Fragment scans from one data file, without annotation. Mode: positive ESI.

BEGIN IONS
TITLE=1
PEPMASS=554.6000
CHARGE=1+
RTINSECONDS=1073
101.0553 17
152.1459 21
268.2988 999
287.3055 178
341.3510 112
380.2091 18
413.0517 22
454.2433 18
554.5973 279
END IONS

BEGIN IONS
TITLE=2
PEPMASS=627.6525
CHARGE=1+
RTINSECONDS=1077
67.0203 72
69.0993 72
334.9210 80
341.3512 999
458.0956 107
458.4714 86
465.2300 94
END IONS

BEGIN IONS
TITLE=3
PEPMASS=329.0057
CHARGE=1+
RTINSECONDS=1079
52.0528 42
53.0610 42
98.9839 999
174.9920 317
176.9885 160
234.0468 46
250.9999 61
252.9963 121
263.8896 48
END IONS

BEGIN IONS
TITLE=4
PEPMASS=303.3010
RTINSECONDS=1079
105.0030 44
113.8824 41
164.9302 78
183.8093 46
289.2103 51
303.2992 999
END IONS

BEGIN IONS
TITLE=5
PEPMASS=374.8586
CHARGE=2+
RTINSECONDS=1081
71.6018 185
75.4242 199
104.9197 225
105.0497 256
107.4173 228
118.0800 190
129.1231 189
170.0045 224
183.5329 224
226.0922 235
265.4774 216
278.7556 243
306.8683 233
328.8521 385
357.3448 999
494.0568 257
525.6287 248
703.3364 254
END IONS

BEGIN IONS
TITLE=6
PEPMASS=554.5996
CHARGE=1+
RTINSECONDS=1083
268.2988 999
287.3047 147
341.3509 93
371.2116 13
554.5965 267
END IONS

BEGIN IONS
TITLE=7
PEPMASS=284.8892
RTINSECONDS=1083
80.9476 122
119.8850 84
164.9294 999
175.1799 88
266.8766 172
END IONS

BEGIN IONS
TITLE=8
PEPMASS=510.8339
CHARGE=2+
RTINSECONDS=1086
131.6020 263
164.0645 274
186.9704 250
335.5758 283
350.8329 620
395.5289 269
396.8385 999
436.8300 334
868.3318 317
955.4120 310
END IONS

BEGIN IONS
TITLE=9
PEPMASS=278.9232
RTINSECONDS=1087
57.0700 220
149.0228 999
164.9293 321
167.0336 26
191.0692 14
205.0855 17
209.0806 13
223.0954 11
232.9166 34
END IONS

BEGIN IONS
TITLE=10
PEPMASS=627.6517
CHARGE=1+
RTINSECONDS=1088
56.9304 76
80.1043 71
99.1389 84
100.8634 69
118.0553 68
205.8431 82
226.0260 84
330.3971 108
341.3510 999
627.6459 106
END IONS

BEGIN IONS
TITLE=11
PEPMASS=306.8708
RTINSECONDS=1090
54.4786 670
154.9067 861
239.1192 999
END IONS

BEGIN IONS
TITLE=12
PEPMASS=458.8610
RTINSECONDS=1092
127.0890 12
140.8799 13
142.9476 27
159.0255 13
164.9295 330
244.8955 128
262.9058 999
262.9351 28
305.8549 12
END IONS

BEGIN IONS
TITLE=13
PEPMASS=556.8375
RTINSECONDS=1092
68.0859 16
92.0431 16
164.9293 77
166.0791 17
244.8950 38
262.9059 999
END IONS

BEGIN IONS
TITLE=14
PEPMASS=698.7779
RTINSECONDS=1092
66.9053 62
121.0879 78
145.9459 68
386.8369 134
404.8461 999
473.9146 82
502.8196 162
END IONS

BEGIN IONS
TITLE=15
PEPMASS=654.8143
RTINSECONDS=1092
70.9785 19
164.9299 25
210.7789 19
262.9057 999
360.8809 108
END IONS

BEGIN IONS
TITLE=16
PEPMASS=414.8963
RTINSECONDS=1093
120.9657 999
218.9420 130
END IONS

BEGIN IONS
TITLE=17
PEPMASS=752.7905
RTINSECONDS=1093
56.9166 31
262.9057 999
284.0689 37
360.8831 329
421.8318 34
462.6941 35
592.7441 37
END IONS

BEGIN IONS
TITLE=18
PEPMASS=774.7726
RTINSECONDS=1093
58.0615 34
244.0525 43
284.8863 94
336.1687 46
382.8178 76
382.8638 999
528.5378 43
568.5515 52
END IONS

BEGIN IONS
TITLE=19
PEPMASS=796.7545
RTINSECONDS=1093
109.9067 141
158.0892 151
296.1060 164
404.8462 999
425.1513 175
502.8238 396
END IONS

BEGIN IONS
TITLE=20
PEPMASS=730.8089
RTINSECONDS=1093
120.9652 29
138.0306 29
142.9474 336
240.9007 57
240.9242 999
312.1569 32
338.8998 356
475.0074 33
END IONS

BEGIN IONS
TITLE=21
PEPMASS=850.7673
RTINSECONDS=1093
61.0461 41
162.8605 49
171.0415 49
262.9056 999
270.7028 63
359.8060 56
360.8825 748
458.8612 59
801.4540 78
END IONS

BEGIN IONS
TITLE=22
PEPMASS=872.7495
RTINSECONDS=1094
67.0413 65
191.8954 67
382.8185 90
382.8645 999
480.8365 129
END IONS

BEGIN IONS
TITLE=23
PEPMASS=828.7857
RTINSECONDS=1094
72.0274 44
142.9475 175
240.9242 999
288.3401 55
312.7770 62
338.9008 673
344.3120 63
436.8764 94
645.4614 63
737.8854 56
780.7768 64
810.3002 67
END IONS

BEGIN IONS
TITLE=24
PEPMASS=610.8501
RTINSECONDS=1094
62.9539 18
120.9657 999
129.8583 22
190.2097 21
218.9422 667
218.9637 31
287.2583 25
END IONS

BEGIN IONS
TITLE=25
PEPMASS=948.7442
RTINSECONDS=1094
101.0968 109
135.1496 115
179.9550 99
262.9051 818
316.8002 134
360.8823 999
458.8576 414
509.0616 117
595.8987 135
599.1365 148
643.4749 137
END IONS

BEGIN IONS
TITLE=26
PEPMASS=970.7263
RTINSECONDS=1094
208.1565 95
228.9366 98
326.3354 90
382.8638 999
480.8410 327
761.7273 130
843.0731 113
END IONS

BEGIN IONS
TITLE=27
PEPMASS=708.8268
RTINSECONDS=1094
72.9774 26
120.9656 745
157.1807 29
218.9422 999
251.0035 31
308.7339 36
553.3511 36
560.8780 36
698.1973 31
END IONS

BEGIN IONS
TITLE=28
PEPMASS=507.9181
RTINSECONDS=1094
54.0835 11
56.0603 11
77.0055 13
98.9839 88
106.0715 13
116.0103 999
196.9605 293
208.8734 14
294.9351 26
407.0689 15
410.8828 15
END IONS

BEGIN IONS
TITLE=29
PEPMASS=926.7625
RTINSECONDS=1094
74.9282 77
83.8807 88
108.1188 96
142.9474 182
240.9243 810
308.8542 102
338.9010 999
436.8735 214
565.2500 104
622.6389 137
END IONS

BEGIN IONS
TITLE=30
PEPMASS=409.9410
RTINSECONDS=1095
54.0542 14
98.9837 104
116.0103 999
196.9601 188
406.7215 18
END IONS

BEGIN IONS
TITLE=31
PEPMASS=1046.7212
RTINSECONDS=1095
98.1354 121
134.9208 116
238.9176 144
258.0553 152
262.9057 399
278.8757 157
360.8830 999
458.8596 660
620.1967 156
727.4156 150
END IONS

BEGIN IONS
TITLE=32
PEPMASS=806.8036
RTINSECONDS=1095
114.1488 52
120.9656 620
173.8093 52
218.9422 999
316.9180 66
324.3980 59
482.5007 62
595.3329 60
716.6977 68
774.4581 60
END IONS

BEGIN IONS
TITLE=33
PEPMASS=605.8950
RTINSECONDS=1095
89.0010 23
98.9833 112
104.8799 21
110.0553 22
116.0103 999
190.9853 24
196.9603 515
213.9870 29
220.0601 22
231.8680 23
294.9385 41
306.1702 24
END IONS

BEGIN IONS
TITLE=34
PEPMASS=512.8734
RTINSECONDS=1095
82.9417 17
100.9581 18
120.9657 999
218.9422 355
226.1172 18
306.8351 20
347.7971 18
436.0157 19
450.2208 18
460.8078 18
END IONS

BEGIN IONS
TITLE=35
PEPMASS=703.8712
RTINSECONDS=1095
63.0296 30
90.0162 36
98.9840 89
116.0103 999
153.9427 31
196.9604 439
213.9861 84
268.1028 34
294.9375 88
END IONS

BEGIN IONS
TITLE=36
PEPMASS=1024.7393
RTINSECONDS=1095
142.9475 134
240.9238 665
322.7307 129
338.8991 999
361.7505 136
405.7796 135
436.8772 317
439.1516 130
533.0390 156
911.6896 179
END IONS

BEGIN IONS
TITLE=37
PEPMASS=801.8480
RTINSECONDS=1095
73.0179 71
116.0103 999
196.9604 607
213.9860 101
249.8700 75
294.9358 122
463.8918 86
521.3031 94
END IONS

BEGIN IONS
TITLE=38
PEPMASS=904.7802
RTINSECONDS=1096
93.0985 83
116.9740 65
120.9653 392
160.1879 66
216.0085 83
218.9420 999
316.9184 132
END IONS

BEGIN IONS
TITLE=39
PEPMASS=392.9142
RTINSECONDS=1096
53.0423 19
98.9838 999
142.9339 28
149.0232 45
196.9603 749
388.4609 28
END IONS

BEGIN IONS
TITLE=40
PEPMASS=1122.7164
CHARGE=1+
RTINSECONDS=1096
89.0011 274
90.8867 231
197.1751 261
208.0115 259
240.9233 731
241.7707 249
250.0696 280
338.9000 999
436.8743 544
752.5746 298
END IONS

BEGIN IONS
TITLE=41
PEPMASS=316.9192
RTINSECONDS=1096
55.7940 22
66.8598 23
91.2948 29
94.7470 24
120.9656 999
131.2963 24
166.3605 27
214.9974 38
286.3125 27
END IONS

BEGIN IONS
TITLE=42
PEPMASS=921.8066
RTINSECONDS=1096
73.9472 59
120.9656 387
218.9422 999
274.7348 67
316.9167 167
414.8957 201
490.6777 75
509.0694 75
END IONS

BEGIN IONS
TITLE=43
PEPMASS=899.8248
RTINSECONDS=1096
73.0076 134
88.9883 139
116.0103 999
196.9599 715
294.9365 342
497.7415 142
END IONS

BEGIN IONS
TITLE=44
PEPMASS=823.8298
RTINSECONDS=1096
76.8991 36
86.9908 37
120.9656 474
201.0621 50
218.9422 999
244.0773 47
316.9186 84
414.8942 113
711.3868 54
END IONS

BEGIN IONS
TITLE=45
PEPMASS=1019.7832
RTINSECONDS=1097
120.9658 221
124.0843 84
168.0475 83
218.9421 999
314.7219 94
316.9188 213
318.1615 87
414.8949 263
456.7539 93
501.2342 89
END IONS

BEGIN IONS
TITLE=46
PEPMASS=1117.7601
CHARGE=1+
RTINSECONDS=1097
116.0351 166
120.9655 179
150.0875 131
192.9759 150
218.9422 999
306.7801 158
414.8957 663
528.0977 163
END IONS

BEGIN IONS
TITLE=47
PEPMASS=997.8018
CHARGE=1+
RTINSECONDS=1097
76.0021 214
116.0102 999
121.9182 305
196.9605 830
294.9362 567
END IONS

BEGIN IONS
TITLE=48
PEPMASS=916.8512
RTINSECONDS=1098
93.9478 115
116.0102 999
176.8304 89
196.9605 350
213.9866 184
258.7256 107
294.9360 278
311.9629 155
345.7394 97
430.4190 128
577.5223 121
END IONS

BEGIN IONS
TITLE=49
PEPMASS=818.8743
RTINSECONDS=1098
99.8874 56
116.0102 999
120.8502 55
156.8693 60
196.9604 377
213.9868 177
269.2971 64
294.9387 293
295.8154 78
311.9626 92
392.9156 93
END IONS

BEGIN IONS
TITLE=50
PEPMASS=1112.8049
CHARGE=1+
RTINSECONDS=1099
81.8761 305
116.0102 999
122.0802 322
125.8295 278
138.1017 346
139.9376 269
189.1563 281
196.9610 511
213.9872 341
294.9357 448
311.9633 441
385.1742 351
392.9146 527
1081.8242 370
END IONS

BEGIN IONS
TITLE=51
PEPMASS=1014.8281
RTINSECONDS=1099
116.0103 999
161.8918 117
196.9603 383
213.9867 197
294.9348 272
311.9649 204
392.9120 165
594.2144 133
726.2193 126
END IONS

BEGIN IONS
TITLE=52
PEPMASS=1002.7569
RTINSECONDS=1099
120.9654 326
218.9418 999
279.2601 133
330.1258 140
END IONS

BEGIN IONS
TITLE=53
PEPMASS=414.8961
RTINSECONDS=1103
120.9657 999
218.9422 141
END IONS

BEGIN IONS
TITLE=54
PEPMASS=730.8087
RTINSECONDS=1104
93.8749 69
142.9477 299
240.9240 999
338.9003 371
401.6534 81
532.5255 75
END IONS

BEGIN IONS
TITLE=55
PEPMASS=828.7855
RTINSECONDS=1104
78.0071 98
139.8972 125
142.9479 254
240.9241 999
302.2240 116
328.6795 112
338.9003 729
429.9091 118
540.7923 129
END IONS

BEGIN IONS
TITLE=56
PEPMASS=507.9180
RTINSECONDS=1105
98.9838 70
111.8826 12
113.0341 12
116.0103 999
196.9604 336
213.9882 22
218.0576 13
236.2658 17
438.1417 17
END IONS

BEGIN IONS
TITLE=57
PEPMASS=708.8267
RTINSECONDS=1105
68.0449 37
120.9164 42
120.9657 758
218.9423 999
294.1013 45
END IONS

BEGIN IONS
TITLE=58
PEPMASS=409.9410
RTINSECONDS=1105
98.9838 108
116.0103 999
196.9604 210
376.8029 28
END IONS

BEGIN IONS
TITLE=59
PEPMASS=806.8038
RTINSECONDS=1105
78.0753 82
114.0941 91
120.9654 547
218.9421 999
243.0163 89
641.8848 113
END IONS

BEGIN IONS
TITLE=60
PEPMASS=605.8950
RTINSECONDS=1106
96.0781 27
98.9837 70
113.1260 32
116.0103 999
143.9035 37
196.9600 445
201.1168 29
213.9858 41
248.1302 33
261.8127 31
294.9374 68
338.8735 35
505.3531 40
END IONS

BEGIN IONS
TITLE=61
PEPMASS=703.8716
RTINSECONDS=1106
98.9841 82
116.0103 999
196.9607 480
213.9873 57
294.9390 65
END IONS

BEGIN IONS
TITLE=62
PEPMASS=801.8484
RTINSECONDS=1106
56.0590 89
98.9836 116
116.0105 999
196.9607 587
213.9863 123
294.9359 170
376.9953 112
493.8465 105
566.1816 110
736.9385 114
END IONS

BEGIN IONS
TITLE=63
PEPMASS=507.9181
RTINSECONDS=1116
98.9837 86
116.0103 999
163.0507 26
196.9606 300
197.0542 21
203.0570 24
215.9473 26
256.9770 29
289.1284 33
END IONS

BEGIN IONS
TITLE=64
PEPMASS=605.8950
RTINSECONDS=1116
59.0279 52
98.9837 106
104.0762 58
116.0103 999
196.9603 498
307.8492 62
400.9139 68
END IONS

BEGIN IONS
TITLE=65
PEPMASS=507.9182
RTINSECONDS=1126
72.8828 29
98.9839 98
109.9601 36
116.0103 999
196.9603 295
406.2374 35
END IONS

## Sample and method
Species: Homo sapiens
MS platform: Thermo Q Exactive Orbitrap
Study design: Lipidomics of CWR22res prostate cancer cells comparing empty-vector control with THEM6 overexpression. Part of a study of how THEM6 shapes lipid remodelling, especially ether lipids, in castration-resistant prostate cancer. Each line was run in three biological replicates with three injection sets.
Genotype: THEM6 overexpression
Strain: CWR22res
Material: prostate cancer cells
Extract: butanol-methanol 1:1
Sample: condition: CWR22res_T6_OE
Study: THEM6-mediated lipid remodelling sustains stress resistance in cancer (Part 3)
